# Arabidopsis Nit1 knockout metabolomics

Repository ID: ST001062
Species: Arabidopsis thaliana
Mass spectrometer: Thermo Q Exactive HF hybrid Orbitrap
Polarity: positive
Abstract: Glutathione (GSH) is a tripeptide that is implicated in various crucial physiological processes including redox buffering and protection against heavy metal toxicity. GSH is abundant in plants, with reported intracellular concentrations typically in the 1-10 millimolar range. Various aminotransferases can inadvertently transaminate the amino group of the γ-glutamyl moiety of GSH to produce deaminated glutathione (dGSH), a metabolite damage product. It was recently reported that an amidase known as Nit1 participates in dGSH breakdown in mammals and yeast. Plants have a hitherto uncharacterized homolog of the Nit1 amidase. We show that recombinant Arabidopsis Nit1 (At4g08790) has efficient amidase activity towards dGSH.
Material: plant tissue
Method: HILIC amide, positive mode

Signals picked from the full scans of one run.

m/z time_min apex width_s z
277.1034 8.19 3.0e6 3 -
129.0660 8.19 6.8e6 3 -
90.0551 8.21 4.4e6 7 -
247.1292 8.21 3.9e6 3 1
118.0864 8.21 2.9e6 5 -
241.0821 8.21 2.7e6 5 1
307.1327 8.21 2.0e6 3 1
116.0708 8.22 8.5e6 2 -
261.1086 8.22 2.9e6 2 -
71.0493 8.22 1.6e6 3 -
502.2626 8.22 3.2e6 2 1
100.0758 8.23 7.1e6 11 -
125.0428 8.23 3.7e6 1 -
64.0190 8.23 2.8e6 1 -
212.0225 8.23 1.5e6 3 -
161.0922 8.24 4.0e6 5 -
287.1352 8.24 1.9e6 4 -
346.0552 8.24 1.9e6 3 -
64.0191 8.26 6.9e6 4 -
64.0201 8.26 4.7e6 3 -
73.0289 8.26 2.2e6 4 -
158.0813 8.27 6.2e6 2 1
170.1654 8.27 5.1e6 3 1
331.1504 8.27 3.5e6 3 1
245.1610 8.27 2.0e6 4 -
465.2350 8.27 1.1e6 6 -
206.1025 8.27 8.8e6 4 1
388.1354 8.27 3.4e6 3 1
488.2101 8.27 1.5e6 3 -
125.0711 8.27 1.3e6 4 -
176.1051 8.28 2.4e6 3 -
207.0802 8.28 2.1e6 3 -
258.1097 8.28 1.5e6 3 -
139.0867 8.28 1.3e6 3 -
164.0920 8.28 1.1e6 5 -
152.0568 8.29 7.4e6 3 1
97.0283 8.29 1.1e6 2 -
312.1306 8.29 5.9e6 2 1
233.1211 8.29 2.5e6 6 -
254.1137 8.30 2.7e6 2 -
517.2245 8.30 1.1e6 4 -
143.0817 8.30 9.6e5 5 -
176.0920 8.31 1.9e6 4 -
100.0758 8.31 6.8e6 2 -
400.1455 8.32 6.0e6 2 -
256.1021 8.32 3.6e6 3 -
239.0587 8.32 3.2e6 11 1
347.0955 8.32 1.2e6 2 -
236.0762 8.32 1.1e6 4 -
284.0978 8.32 1.1e6 3 -
198.0975 8.33 8.7e6 5 1
259.0816 8.33 6.1e6 3 1
263.0877 8.33 6.0e6 2 1
462.1823 8.33 5.2e6 3 1
342.1400 8.33 5.2e6 2 1
274.0925 8.33 5.0e6 6 1
307.1028 8.33 4.9e6 4 1
69.0337 8.33 4.8e6 3 -
90.0356 8.33 3.9e6 4 -
99.0442 8.33 3.7e6 5 -
109.0286 8.33 2.4e6 5 1
238.0924 8.33 2.1e6 3 -
550.1773 8.33 2.0e6 2 -
115.0391 8.33 1.9e6 4 -
358.1349 8.33 1.7e6 4 -
168.0657 8.33 1.7e6 4 -
271.0815 8.33 1.5e6 4 -
277.0923 8.33 1.3e6 4 -
580.2092 8.33 1.3e6 2 -
522.2036 8.33 1.2e6 2 -
527.1587 8.33 1.0e6 6 -
381.0799 8.33 7.3e6 7 1
246.1452 8.33 3.5e6 2 1
300.1288 8.33 3.4e6 3 -
90.0374 8.33 2.4e6 4 -
204.0869 8.33 1.4e6 5 -
144.0657 8.34 7.1e6 3 -
504.1930 8.34 5.1e6 3 1
234.0975 8.34 4.6e6 3 1
261.1085 8.34 3.3e6 3 1
210.0799 8.34 2.6e6 5 -
263.1241 8.34 2.6e6 5 1
98.0602 8.34 2.4e6 6 -
340.1242 8.34 2.2e6 5 1
252.1445 8.34 2.2e6 3 -
209.0447 8.34 1.5e6 3 -
264.1082 8.34 1.1e6 4 -
726.3820 8.34 9.7e5 3 1
143.1545 8.34 3.0e6 3 1
388.1820 8.35 2.1e6 8 1
174.0876 8.36 1.6e6 5 -
487.1563 8.36 1.2e6 4 -
429.0435 8.36 6.1e6 2 1
294.1191 8.36 4.8e6 5 1
466.1198 8.36 3.3e6 2 1
616.1517 8.36 2.8e6 2 1
148.0792 8.36 2.8e6 3 -
552.1569 8.36 1.7e6 2 1
354.0791 8.36 1.7e6 2 -
277.1033 8.36 1.7e6 4 -
130.0864 8.36 1.2e6 4 -
124.0395 8.37 6.9e6 3 -
413.0696 8.37 2.8e6 3 1
299.1358 8.37 2.6e6 10 1
278.0873 8.37 1.3e6 2 -
195.0688 8.38 5.1e6 3 1
175.0716 8.38 1.1e6 3 -
231.0981 8.38 1.1e6 6 -
85.0286 8.38 8.5e6 4 -
245.1136 8.38 7.6e6 2 1
400.1455 8.38 5.9e6 3 1
230.0791 8.38 5.4e6 3 1
245.1246 8.38 2.0e6 3 -
220.0819 8.38 1.3e6 3 -
178.1076 8.38 1.3e6 3 -
231.1818 8.38 1.1e6 3 -
275.1353 8.38 1.0e6 3 -
244.1659 8.38 9.7e5 3 -
332.1556 8.39 8.2e6 4 1
97.0286 8.39 8.0e6 3 -
153.0759 8.39 4.5e6 4 -
390.0859 8.39 3.6e6 2 1
284.1166 8.39 3.0e6 6 1
315.1289 8.39 1.9e6 4 1
117.0548 8.39 1.7e6 4 -
184.1084 8.39 1.4e6 3 -
390.1611 8.39 1.3e6 2 -
337.1109 8.39 1.1e6 4 -
244.1296 8.40 6.9e6 3 1
128.0708 8.40 3.1e6 4 -
730.1680 8.40 1.9e6 3 1
308.0803 8.40 1.1e6 2 -
370.0985 8.40 1.0e6 3 -
192.1002 8.40 1.7e6 3 -
216.0857 8.41 5.0e6 13 1
141.0006 8.41 2.0e6 4 -
100.0758 8.42 7.5e6 26 -
158.0273 8.42 5.5e6 3 1
173.0924 8.42 4.7e6 4 -
252.1445 8.42 4.2e6 3 1
128.1183 8.42 2.7e6 1 1
265.1398 8.42 1.4e6 6 -
256.1188 8.42 1.1e6 2 -
198.0892 8.43 6.2e6 5 1
192.0868 8.43 5.8e6 2 -
187.1080 8.43 5.1e6 2 1
118.0864 8.43 2.3e6 4 -
248.1131 8.43 1.6e6 4 -
251.1241 8.43 1.4e6 4 -
357.0868 8.43 1.1e6 2 -
286.1512 8.44 2.5e6 3 -
278.1169 8.44 1.7e6 2 -
194.1542 8.44 1.2e6 49 -
128.1183 8.45 7.5e6 2 1
146.1420 8.45 5.6e6 3 1
198.1239 8.45 5.1e6 3 -
180.0691 8.45 4.8e6 3 -
104.1069 8.45 3.2e6 2 -
114.1027 8.45 2.4e6 3 -
72.0809 8.45 1.9e6 3 -
74.0714 8.45 1.3e6 2 -
296.0662 8.45 3.7e6 4 -
280.0927 8.45 3.7e6 5 -
118.0653 8.45 1.7e6 4 -
402.2482 8.46 5.9e6 2 -
98.9841 8.46 2.1e6 1 -
125.0004 8.47 6.1e6 4 -
184.0736 8.48 4.1e6 6 -
98.9844 8.48 3.3e6 3 -
259.2518 8.48 3.0e6 5 -
64.7770 8.48 2.4e6 4 -
64.7779 8.48 1.5e6 5 -
393.1276 8.49 8.2e6 3 1
171.0766 8.49 5.0e6 2 -
129.0660 8.49 2.4e6 4 -
253.1155 8.49 2.3e6 8 -
151.1016 8.49 1.8e6 3 -
135.0814 8.49 6.6e6 5 -
293.1461 8.50 3.7e6 4 -
259.2567 8.50 2.7e6 4 -
256.9714 8.50 2.7e6 4 -
253.1203 8.50 2.6e6 4 -
263.2480 8.50 2.5e6 4 -
258.1894 8.50 2.4e6 5 -
144.9225 8.50 2.0e6 7 -
149.2791 8.50 1.8e6 8 -
185.0326 8.50 1.4e6 4 -
280.1391 8.50 1.3e6 2 -
169.0586 8.51 2.8e6 5 -
147.5679 8.51 2.4e6 4 -
192.0505 8.51 2.3e6 2 -
263.2545 8.51 2.2e6 5 -
146.5871 8.51 2.2e6 5 -
316.1873 8.51 1.9e6 4 -
144.9206 8.51 1.9e6 3 -
149.2809 8.51 1.7e6 6 -
226.1919 8.51 1.5e6 2 -
177.0397 8.52 2.3e6 2 -
356.1191 8.53 3.3e6 3 -
233.0772 8.53 1.8e6 2 -
